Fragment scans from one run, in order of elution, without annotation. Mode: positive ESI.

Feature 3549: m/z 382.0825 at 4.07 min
[250.038 999; 190.014 231; 99.095 144; 170.054 144; 98.979 108; 86.097 72; 102.060 72; 223.157 72; 268.051 72; 284.129 72; 301.151 72; 322.162 72; 324.141 72; 359.134 72; 71.897 36; 82.985 36; 112.883 36; 132.098 36; 144.037 36; 148.917 36; 152.057 36; 166.086 36]

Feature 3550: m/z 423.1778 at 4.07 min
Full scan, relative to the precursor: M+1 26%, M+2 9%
[140.073 999; 250.031 606; 337.127 127; 96.079 87; 152.055 35; 190.010 35; 306.105 35; 87.077 17; 98.984 17; 109.843 17; 139.082 17; 143.160 17; 170.195 17; 174.047 17; 197.147 17; 201.989 17; 208.003 17; 242.178 17; 249.263 17; 253.190 17; 255.990 17; 259.970 17]

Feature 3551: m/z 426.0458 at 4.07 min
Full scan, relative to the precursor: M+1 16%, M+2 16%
[234.050 999; 140.078 749; 188.076 749; 250.033 749; 253.020 749; 385.163 749; 138.059 500; 190.008 500; 205.109 500; 272.042 500; 327.405 500; 86.100 250; 115.057 250; 120.087 250; 132.099 250; 144.078 250; 191.168 250; 214.130 250; 216.192 250; 219.221 250; 223.153 250; 250.240 250]

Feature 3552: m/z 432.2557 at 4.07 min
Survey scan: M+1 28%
[301.154 999; 319.163 139; 170.056 88; 271.099 88; 337.116 88; 243.051 66; 283.147 66; 86.101 44; 124.048 44; 132.103 44; 152.062 44; 230.081 44; 284.134 44; 312.079 44; 346.124 44; 373.109 44; 391.113 44; 42.020 22; 106.003 22; 133.119 22; 153.023 22; 169.897 22]

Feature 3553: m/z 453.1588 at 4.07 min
[321.104 999; 301.154 308; 190.016 179; 319.158 134; 322.114 134; 339.122 134; 86.906 89; 100.034 89; 243.054 89; 275.099 89; 337.121 89; 86.104 45; 111.060 45; 132.107 45; 141.019 45; 152.065 45; 170.054 45; 184.098 45; 204.039 45; 208.021 45; 220.021 45; 225.198 45]

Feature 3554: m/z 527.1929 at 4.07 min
[306.093 999; 174.041 300; 330.116 67; 244.093 34; 321.121 25; 396.137 25; 152.063 17; 322.117 17; 394.109 17; 395.103 17; 486.052 17]

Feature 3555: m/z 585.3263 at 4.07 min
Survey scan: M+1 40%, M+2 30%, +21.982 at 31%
[454.229 999; 306.098 549; 174.045 121; 321.116 121; 322.114 121; 453.157 121; 472.237 121; 62.021 60; 66.018 60; 68.040 60; 152.060 60; 244.093 60; 263.316 60; 302.125 60; 307.092 60; 324.951 60; 348.099 60; 388.133 60; 394.109 60; 403.161 60; 429.685 60; 452.804 60]

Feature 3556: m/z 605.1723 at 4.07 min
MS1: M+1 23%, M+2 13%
[322.069 999; 190.016 12; 454.238 12]

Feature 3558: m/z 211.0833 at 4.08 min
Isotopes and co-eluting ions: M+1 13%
[56.967 999; 108.015 468; 124.053 206; 170.058 206; 81.003 154; 122.032 154; 83.980 103; 100.998 103; 113.988 103; 125.031 103; 138.996 103; 140.041 103; 40.969 51; 64.945 51; 68.078 51; 71.963 51; 74.956 51; 81.998 51; 82.977 51; 84.963 51; 97.003 51; 97.998 51]

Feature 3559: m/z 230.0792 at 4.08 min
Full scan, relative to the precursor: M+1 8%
[98.977 999; 56.966 184; 153.027 88; 124.045 57; 71.955 48; 140.045 38; 170.056 34; 108.015 32; 54.985 31; 81.998 17; 86.097 17; 122.034 17; 188.065 17; 40.970 11; 44.050 11; 67.981 11; 70.065 11; 81.006 11; 96.999 11; 109.042 11; 110.979 11; 116.989 11]

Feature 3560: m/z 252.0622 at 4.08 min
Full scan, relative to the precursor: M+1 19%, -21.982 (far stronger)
[56.965 999; 170.054 576; 124.048 463; 140.045 296; 98.977 223; 108.015 185; 142.058 129; 122.029 109; 152.041 91; 72.963 85; 83.976 85; 81.999 68; 82.983 68; 96.996 68; 138.092 68; 188.063 68; 84.959 51; 128.988 51; 67.987 34; 71.951 34; 79.982 34; 81.006 34]

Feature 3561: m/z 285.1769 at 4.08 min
[152.060 999; 153.065 972; 136.034 78; 135.033 65; 110.036 47; 170.060 23; 56.966 18; 111.039 18; 154.081 18; 244.089 18]

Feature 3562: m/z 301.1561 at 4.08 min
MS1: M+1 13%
[170.054 999; 153.025 383; 86.099 211; 124.045 190; 56.966 155; 188.059 118; 152.060 113; 140.041 104; 301.156 94; 72.960 93; 283.140 60; 284.130 51; 171.038 41; 256.027 41; 83.977 30; 98.980 30; 110.982 30; 113.988 30; 122.034 30; 125.036 30; 142.061 30; 161.048 30]

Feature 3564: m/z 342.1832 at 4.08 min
[301.156 999; 170.053 959; 153.029 257; 188.066 134; 284.125 128; 283.145 114; 56.966 106; 86.096 82; 124.043 81; 319.170 66; 142.056 57; 152.064 45; 72.960 40; 171.034 35; 140.040 30; 255.150 29; 59.061 29; 187.079 26; 240.997 26; 242.075 26; 84.961 21; 110.980 21]

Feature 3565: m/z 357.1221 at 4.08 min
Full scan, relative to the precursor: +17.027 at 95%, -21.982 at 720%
[170.054 999; 357.119 922; 301.156 836; 74.073 294; 153.023 294; 283.145 294; 284.130 294; 319.175 294; 321.092 294; 171.038 221; 188.066 221; 86.104 147; 95.861 147; 142.937 147; 152.062 147; 226.013 147; 254.007 147; 316.110 147; 339.104 147; 152.878 74; 157.974 74; 162.978 74]

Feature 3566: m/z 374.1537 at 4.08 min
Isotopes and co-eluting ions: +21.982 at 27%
[243.054 999; 261.064 179; 132.103 119; 156.016 119; 199.058 119; 214.024 119; 301.151 119; 354.018 119; 364.870 119; 56.966 60; 86.101 60; 90.095 60; 124.092 60; 148.075 60; 151.825 60; 152.064 60; 159.907 60; 170.056 60; 182.054 60; 183.993 60; 186.029 60; 195.018 60]

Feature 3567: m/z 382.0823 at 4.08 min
[250.027 999; 190.004 291; 243.045 134; 341.149 134; 98.973 90; 99.098 90; 110.076 90; 86.090 45; 152.051 45; 159.955 45; 182.090 45; 207.005 45; 208.022 45; 214.030 45; 236.035 45; 251.115 45; 257.006 45; 265.746 45; 276.142 45; 280.971 45; 295.820 45; 314.054 45]

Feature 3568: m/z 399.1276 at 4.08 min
[399.122 999; 286.040 862; 250.031 137; 268.028 137; 270.048 137; 358.118 137; 71.085 91; 136.065 91; 208.036 91; 225.990 91; 239.990 91; 304.046 91; 40.954 46; 149.001 46; 154.933 46; 155.085 46; 171.047 46; 172.948 46; 183.155 46; 184.944 46; 187.114 46; 188.080 46]

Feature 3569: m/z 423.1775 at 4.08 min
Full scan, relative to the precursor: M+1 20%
[140.070 999; 250.033 502; 337.130 100; 399.119 100; 96.081 75; 136.082 50; 152.062 50; 304.048 50; 368.026 50; 68.055 25; 85.885 25; 126.042 25; 166.092 25; 190.018 25; 206.020 25; 218.182 25; 219.078 25; 225.983 25; 243.047 25; 251.005 25; 265.946 25; 268.026 25]

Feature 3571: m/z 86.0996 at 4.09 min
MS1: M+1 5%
[41.041 999; 44.051 845; 43.056 428; 70.065 72; 42.014 36; 44.994 36; 46.968 36; 53.007 36; 53.998 36; 56.050 36; 40.924 31; 48.987 31; 54.964 31; 55.936 31; 56.912 31; 57.060 31; 62.048 31; 62.929 31; 67.072 31; 68.887 31; 69.046 31; 71.087 31]

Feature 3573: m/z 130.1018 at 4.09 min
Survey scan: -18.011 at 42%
[70.067 999; 43.030 46; 41.040 19; 71.050 19; 58.065 14]

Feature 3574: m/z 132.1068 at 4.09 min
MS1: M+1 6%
[44.050 999; 43.055 721; 41.040 350; 86.099 298; 69.071 22; 55.056 12]

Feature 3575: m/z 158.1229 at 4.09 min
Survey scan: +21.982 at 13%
[158.121 999; 86.099 320; 58.066 156; 98.097 131; 70.067 98; 71.075 71; 84.084 71; 102.059 71; 43.054 57; 44.053 57; 72.083 57; 98.980 57; 41.039 43; 54.987 43; 67.057 43; 69.069 43; 95.051 43; 112.119 43; 46.068 28; 56.048 28; 57.937 28; 68.053 28]

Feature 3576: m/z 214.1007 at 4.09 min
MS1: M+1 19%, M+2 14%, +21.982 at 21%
[86.097 999; 82.999 538; 111.004 430; 158.121 430; 168.088 430; 101.014 323; 56.965 215; 69.068 215; 84.049 215; 97.071 215; 100.026 215; 186.108 215; 41.038 108; 43.048 108; 44.050 108; 58.065 108; 70.067 108; 95.048 108; 98.973 108; 112.008 108; 113.015 108; 114.034 108]

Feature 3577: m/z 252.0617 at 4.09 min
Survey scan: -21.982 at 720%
[56.966 999; 170.054 935; 124.046 710; 140.043 337; 108.013 189; 84.965 149; 83.975 138; 122.029 138; 128.991 138; 100.995 110; 142.059 110; 152.050 110; 188.065 110; 81.997 83; 96.998 83; 155.122 83; 67.984 55; 72.965 55; 86.100 55; 95.979 55; 99.056 55; 106.005 55]

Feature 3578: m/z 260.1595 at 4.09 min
[85.031 999; 98.977 907; 60.082 127; 86.099 83; 56.966 74; 43.018 59; 162.115 59; 54.987 45; 124.045 45; 144.110 45; 170.056 45; 201.083 45; 100.970 30; 117.060 30; 128.988 30; 140.011 30; 157.053 30; 159.002 30; 252.182 30; 44.052 15; 58.059 15; 59.076 15]

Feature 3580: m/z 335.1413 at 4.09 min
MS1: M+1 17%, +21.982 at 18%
[204.038 999; 186.031 229; 176.042 184; 67.985 112; 147.015 102; 160.049 75; 222.058 74; 56.968 57; 335.143 46; 160.995 34; 170.056 34; 174.023 34; 190.026 34; 214.958 34; 72.962 23; 86.101 23; 120.079 23; 124.045 23; 133.002 23; 144.996 23; 149.000 23; 152.057 23]

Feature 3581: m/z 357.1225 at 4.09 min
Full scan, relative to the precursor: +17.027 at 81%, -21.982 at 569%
[74.073 999; 204.036 999; 98.975 749; 56.967 500; 138.058 500; 166.084 500; 186.035 500; 210.043 500; 226.015 500; 228.031 500; 234.046 500; 254.011 500; 256.027 500; 257.976 500; 266.067 500; 337.124 500; 136.050 250; 140.938 250; 144.975 250; 154.054 250; 160.053 250; 170.931 250]

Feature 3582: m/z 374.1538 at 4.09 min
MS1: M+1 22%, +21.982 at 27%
[243.058 999; 354.116 172; 156.014 115; 194.969 115; 214.040 115; 85.101 57; 86.099 57; 120.087 57; 126.885 57; 132.108 57; 166.083 57; 168.134 57; 170.047 57; 170.979 57; 172.012 57; 180.163 57; 186.016 57; 197.056 57; 198.046 57; 199.060 57; 199.967 57; 200.984 57]

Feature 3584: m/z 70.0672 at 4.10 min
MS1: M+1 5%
[70.065 999; 45.616 333; 51.886 333; 60.027 333; 68.047 333; 40.017 285; 44.952 285; 45.933 285; 49.011 285; 50.019 285; 51.037 285; 52.014 285; 52.802 285; 53.673 285; 54.265 285; 56.091 285; 57.594 285; 57.762 285; 58.028 285; 58.520 285; 58.620 285; 58.769 285]

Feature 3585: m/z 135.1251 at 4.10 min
[44.051 999; 46.074 843; 45.057 650; 89.116 628; 43.051 196; 40.030 75; 72.093 56; 41.038 37; 42.046 37; 54.019 37; 65.016 37; 71.084 37; 45.940 19; 47.047 19; 55.021 19; 57.059 19; 58.994 19; 60.086 19; 70.064 19; 76.087 19; 80.027 19; 94.069 19]

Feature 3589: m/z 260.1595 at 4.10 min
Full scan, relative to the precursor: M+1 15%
[98.978 999; 85.032 615; 60.083 77; 86.097 64; 144.109 41; 103.044 31; 43.022 20; 54.987 20; 57.034 20; 71.952 20; 84.049 20; 117.063 20; 130.939 20; 170.051 20; 44.049 10; 67.031 10; 82.099 10; 92.020 10; 99.963 10; 103.993 10; 104.858 10; 113.042 10]

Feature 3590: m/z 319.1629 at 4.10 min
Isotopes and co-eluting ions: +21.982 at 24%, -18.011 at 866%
[98.979 999; 170.054 599; 261.146 599; 54.976 400; 85.030 400; 86.096 400; 103.039 400; 153.024 400; 188.065 400; 204.998 400; 255.142 400; 301.144 400; 57.032 200; 69.049 200; 71.051 200; 112.927 200; 132.106 200; 140.041 200; 140.974 200; 142.056 200; 146.048 200; 154.086 200]

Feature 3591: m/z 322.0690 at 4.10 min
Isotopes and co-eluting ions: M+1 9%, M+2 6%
[204.038 999; 190.018 905; 170.054 282; 322.072 282; 86.096 188; 173.073 188; 179.063 188; 186.033 188; 305.204 188; 60.905 94; 70.068 94; 78.987 94; 84.042 94; 120.087 94; 127.862 94; 132.103 94; 148.047 94; 162.047 94; 167.069 94; 168.043 94; 171.033 94; 174.025 94]

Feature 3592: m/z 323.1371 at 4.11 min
[240.997 999; 98.979 263; 86.097 107; 190.022 107; 323.137 107; 176.003 72; 191.023 72; 205.049 72; 210.043 72; 258.997 72; 71.953 36; 100.025 36; 100.890 36; 104.970 36; 110.029 36; 113.081 36; 128.943 36; 140.003 36; 151.842 36; 154.048 36; 158.967 36; 169.083 36]

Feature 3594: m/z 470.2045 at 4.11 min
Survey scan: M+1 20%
[470.206 999; 328.049 115; 429.138 115; 73.028 76; 211.155 76; 214.968 76; 284.035 76; 296.964 76; 339.117 76; 368.979 76; 410.059 76; 134.842 38; 135.038 38; 140.086 38; 148.911 38; 152.059 38; 156.041 38; 163.034 38; 176.154 38; 182.086 38; 221.757 38; 223.992 38]

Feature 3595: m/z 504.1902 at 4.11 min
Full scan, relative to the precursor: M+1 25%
[504.187 999; 470.203 89; 341.191 45; 357.119 45; 391.113 45; 463.120 45; 488.218 45; 44.045 22; 57.047 22; 59.999 22; 86.993 22; 100.971 22; 123.907 22; 159.160 22; 161.032 22; 187.941 22; 220.113 22; 221.115 22; 236.033 22; 242.124 22; 252.062 22; 286.187 22]

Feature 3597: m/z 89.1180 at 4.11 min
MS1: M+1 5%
[43.030 999; 72.046 144; 42.039 72; 45.052 72; 63.930 72; 73.947 72; 41.041 62; 46.075 62; 47.034 62; 51.905 62; 54.071 62; 55.058 62; 57.051 62; 59.997 62; 60.975 62; 66.938 62; 68.069 62; 68.994 62; 69.963 62; 70.977 62; 72.923 62; 76.076 62]

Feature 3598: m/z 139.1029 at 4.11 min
[81.045 999; 56.967 187; 54.034 126; 42.036 53; 110.076 35; 139.107 35; 43.031 18; 52.026 18; 56.025 18; 66.037 18; 68.028 18; 69.038 18; 70.030 18; 83.027 18; 121.041 18; 122.085 18; 128.099 18; 40.041 15; 72.969 15; 103.955 15; 105.072 15; 107.916 15]

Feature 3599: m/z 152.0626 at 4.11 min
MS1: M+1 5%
[135.035 999; 110.039 460; 152.062 127; 55.029 68; 107.039 68; 80.026 51; 81.049 51; 109.054 51; 43.030 34; 82.041 34; 44.022 17; 53.014 17; 62.992 17; 71.042 17; 71.971 17; 77.045 17; 79.052 17; 83.027 17; 93.007 17; 97.031 17; 103.870 17; 111.962 17]

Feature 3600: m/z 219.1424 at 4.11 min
[72.083 999; 98.978 491; 86.097 276; 55.057 108; 60.047 81; 145.082 81; 146.062 81; 56.051 54; 74.063 54; 89.122 54; 110.041 54; 131.061 54; 135.036 54; 42.036 27; 43.055 27; 44.048 27; 57.061 27; 84.047 27; 91.044 27; 99.981 27; 100.916 27; 120.072 27]

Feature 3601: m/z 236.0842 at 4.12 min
[86.097 999; 72.081 500; 98.984 500; 124.064 500; 127.164 500; 56.964 250; 59.029 250; 67.986 250; 74.027 250; 81.032 250; 94.997 250; 108.067 250; 111.010 250; 112.991 250; 118.095 250; 128.021 250; 130.067 250; 136.005 250; 141.008 250; 142.076 250; 145.074 250; 148.116 250]

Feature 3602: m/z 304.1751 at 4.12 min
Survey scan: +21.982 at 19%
[85.030 999; 170.056 999; 97.102 666; 153.029 666; 244.050 666; 56.969 333; 71.064 333; 98.976 333; 104.989 333; 116.887 333; 127.070 333; 130.938 333; 137.865 333; 139.860 333; 140.936 333; 142.081 333; 143.027 333; 152.036 333; 155.026 333; 157.017 333; 172.075 333; 173.081 333]

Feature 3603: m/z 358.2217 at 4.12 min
[256.972 999; 103.042 238; 98.979 165; 87.047 99; 89.063 99; 286.038 99; 86.099 66; 132.109 66; 133.090 66; 147.064 66; 177.116 66; 214.968 66; 238.006 66; 268.029 66; 341.118 66; 48.071 33; 77.013 33; 116.070 33; 119.058 33; 120.086 33; 131.073 33; 138.046 33]

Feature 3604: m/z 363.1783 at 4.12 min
[363.176 999; 305.179 252; 243.054 126; 251.055 126; 252.799 126; 322.123 126; 58.069 63; 86.094 63; 100.051 63; 118.840 63; 120.069 63; 127.078 63; 129.044 63; 132.085 63; 139.166 63; 139.849 63; 166.070 63; 172.949 63; 174.047 63; 176.072 63; 192.052 63; 210.052 63]

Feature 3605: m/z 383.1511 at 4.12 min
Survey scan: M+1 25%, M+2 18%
[270.064 999; 323.130 799; 190.994 400; 208.105 400; 250.034 400; 252.058 400; 262.982 400; 301.159 400; 363.165 400; 85.938 200; 87.105 200; 111.069 200; 137.848 200; 143.908 200; 147.045 200; 152.966 200; 166.097 200; 170.054 200; 173.046 200; 173.171 200; 181.988 200; 190.018 200]

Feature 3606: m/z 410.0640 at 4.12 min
[328.052 999; 174.047 574; 204.042 362; 238.000 252; 369.114 251; 214.966 151; 230.079 151; 252.058 151; 86.100 101; 127.100 101; 219.039 101; 233.056 101; 248.088 101; 346.075 101; 132.100 50; 140.933 50; 147.897 50; 149.032 50; 153.031 50; 167.961 50; 171.005 50; 186.012 50]

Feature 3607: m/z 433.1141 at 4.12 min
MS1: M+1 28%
[433.119 999; 328.052 269; 132.108 179; 244.032 179; 270.011 179; 286.035 179; 302.165 179; 320.017 179; 320.931 179; 342.053 179; 345.072 179; 392.042 179; 149.032 90; 200.765 90; 200.940 90; 204.042 90; 212.978 90; 214.964 90; 226.119 90; 236.802 90; 242.817 90; 242.955 90]

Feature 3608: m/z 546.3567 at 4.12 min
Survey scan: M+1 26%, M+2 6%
[546.356 999; 129.104 774; 260.206 397; 242.196 306; 86.099 233; 373.300 96; 84.083 67; 415.255 53; 287.151 49; 433.271 36; 528.342 26; 243.175 26; 197.169 24; 147.115 17; 510.330 15; 101.110 12; 174.066 12; 397.246 12; 505.187 12; 146.067 9; 259.164 9]

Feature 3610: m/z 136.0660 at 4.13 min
[119.041 999; 136.065 915; 92.029 203; 44.051 135; 65.012 135; 94.039 135; 109.017 135; 40.008 68; 43.032 68; 45.054 68; 46.061 68; 55.032 68; 66.033 68; 67.034 68; 75.048 68; 77.045 68; 79.958 68; 89.119 68; 91.060 68; 95.063 68; 122.883 68; 126.924 68]

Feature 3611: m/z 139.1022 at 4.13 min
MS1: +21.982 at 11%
[81.046 999; 56.964 281; 54.035 133; 42.034 57; 119.041 38; 121.046 38; 122.074 38; 52.024 19; 56.051 19; 57.071 19; 83.062 19; 93.047 19; 94.048 19; 95.025 19; 109.052 19; 110.072 19; 111.091 19; 123.095 19; 43.054 16; 45.907 16; 46.966 16; 58.011 16]

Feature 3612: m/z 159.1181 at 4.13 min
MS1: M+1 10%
[72.083 999; 55.055 392; 42.034 210; 98.977 173; 117.060 173; 130.067 119; 132.083 118; 142.071 101; 113.110 90; 115.054 88; 59.050 59; 96.082 55; 140.053 34; 83.053 25; 99.106 25; 105.074 25; 116.051 25; 43.021 19; 57.062 19; 58.066 19; 91.060 19; 103.062 19]

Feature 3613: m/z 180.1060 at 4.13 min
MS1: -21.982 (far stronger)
[72.083 999; 56.965 881; 98.099 705; 180.108 705; 45.034 353; 55.056 353; 58.066 353; 59.063 353; 98.977 353; 115.057 353; 159.126 353; 42.036 176; 46.058 176; 48.965 176; 57.073 176; 92.929 176; 96.085 176; 106.048 176; 107.954 176; 112.123 176; 113.104 176; 117.065 176]

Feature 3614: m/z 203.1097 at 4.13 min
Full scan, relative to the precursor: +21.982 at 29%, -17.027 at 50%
[157.045 999; 119.068 868; 44.049 734; 120.080 621; 111.005 290; 130.066 290; 132.049 290; 156.046 290; 86.064 193; 91.058 193; 101.011 193; 125.017 193; 42.941 97; 72.085 97; 82.030 97; 82.999 97; 84.996 97; 88.046 97; 92.062 97; 109.068 97; 113.007 97; 114.116 97]

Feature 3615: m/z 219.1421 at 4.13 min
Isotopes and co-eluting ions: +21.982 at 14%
[72.083 999; 86.099 514; 60.046 440; 98.977 418; 55.057 100; 74.063 75; 102.059 75; 146.064 75; 42.036 50; 44.049 50; 57.057 50; 120.070 50; 131.058 50; 48.919 25; 56.054 25; 58.068 25; 58.995 25; 67.060 25; 69.070 25; 74.972 25; 84.048 25; 84.965 25]

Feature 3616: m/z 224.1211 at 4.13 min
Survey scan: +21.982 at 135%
[120.087 999; 84.049 749; 100.976 749; 111.045 749; 56.051 500; 60.047 500; 72.083 500; 78.988 500; 110.069 500; 136.064 500; 146.084 500; 182.105 500; 55.021 250; 59.064 250; 60.954 250; 67.984 250; 69.034 250; 73.032 250; 83.053 250; 85.028 250; 86.097 250; 87.000 250]

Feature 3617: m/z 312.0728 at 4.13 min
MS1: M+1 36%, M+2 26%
[170.054 999; 198.986 221; 140.041 111; 56.969 74; 72.960 74; 98.979 74; 153.029 74; 188.067 74; 219.967 74; 230.079 74; 252.071 74; 120.084 37; 120.840 37; 121.149 37; 124.047 37; 140.956 37; 142.064 37; 148.044 37; 149.073 37; 152.039 37; 160.842 37; 165.981 37]

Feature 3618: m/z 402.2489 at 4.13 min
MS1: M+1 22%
[103.042 999; 89.060 946; 133.088 593; 45.032 445; 207.123 445; 301.156 445; 61.895 297; 87.043 297; 88.883 297; 132.103 297; 170.054 297; 188.065 297; 289.059 297; 129.058 148; 147.073 148; 151.847 148; 153.025 148; 154.027 148; 163.075 148; 172.933 148; 175.089 148; 190.099 148]

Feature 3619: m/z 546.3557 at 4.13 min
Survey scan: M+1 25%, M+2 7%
[546.359 999; 129.106 708; 260.208 382; 242.194 268; 86.097 253; 373.291 146; 84.084 93; 287.153 70; 174.064 55; 528.345 36; 433.262 34; 415.249 25; 243.179 18; 147.115 14; 197.171 14; 259.160 11; 500.341 11; 146.067 8; 225.162 8; 397.249 8; 504.338 8; 510.346 8]

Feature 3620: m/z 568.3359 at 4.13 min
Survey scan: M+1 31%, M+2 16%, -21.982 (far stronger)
[546.353 999; 568.339 508; 129.107 260; 260.208 215; 242.198 139; 373.286 110; 86.097 99; 415.240 59; 433.276 59; 455.239 59; 528.345 59; 84.085 40; 128.878 40; 152.062 40; 197.169 40; 243.181 40; 287.146 40; 306.093 40; 367.792 40; 437.255 40; 486.044 40; 508.180 40]

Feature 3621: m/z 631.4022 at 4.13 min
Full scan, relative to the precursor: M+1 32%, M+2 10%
[631.400 999; 568.339 132; 248.042 66; 532.163 66; 113.086 33; 121.015 33; 137.896 33; 139.166 33; 152.841 33; 160.174 33; 163.086 33; 169.955 33; 176.066 33; 180.221 33; 188.948 33; 210.005 33; 212.095 33; 242.091 33; 242.286 33; 250.071 33; 250.787 33; 268.956 33]

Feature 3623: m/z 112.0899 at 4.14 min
[95.027 999; 43.035 666; 53.014 666; 67.031 666; 70.042 666; 42.034 333; 48.910 333; 52.020 333; 68.008 333; 83.058 333; 102.877 333; 106.865 333; 41.030 285; 46.946 285; 50.006 285; 50.974 285; 56.041 285; 59.004 285; 59.915 285; 66.017 285; 69.048 285; 70.993 285]

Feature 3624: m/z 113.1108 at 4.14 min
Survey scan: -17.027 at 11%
[42.036 999; 70.064 666; 40.026 333; 43.029 333; 56.964 333; 68.052 333; 74.008 333; 80.039 333; 81.059 333; 96.056 333; 41.017 285; 49.930 285; 50.916 285; 52.982 285; 54.035 285; 55.074 285; 56.052 285; 58.898 285; 63.955 285; 65.972 285; 67.000 285; 69.029 285]

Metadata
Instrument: ABI Sciex 6600 TripleTOF
Preparation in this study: Cells extracted with acetonitrile:methanol:water 2:2:1 with labeled internal standards, homogenized, sonicated, dried, reconstituted in 50% acetonitrile; HILIC (BEH Amide) UPLC with TripleTOF 6600 IDA, positive mode.
Sample: run type: pooled QC; sample source: MCF-7 cell; material: Breast cancer cells; chromatography: Reversed phase; ACQUITY UPLC BEH Amide (100 x 2.1mm,1.7um); treatment: quality control
Dataset: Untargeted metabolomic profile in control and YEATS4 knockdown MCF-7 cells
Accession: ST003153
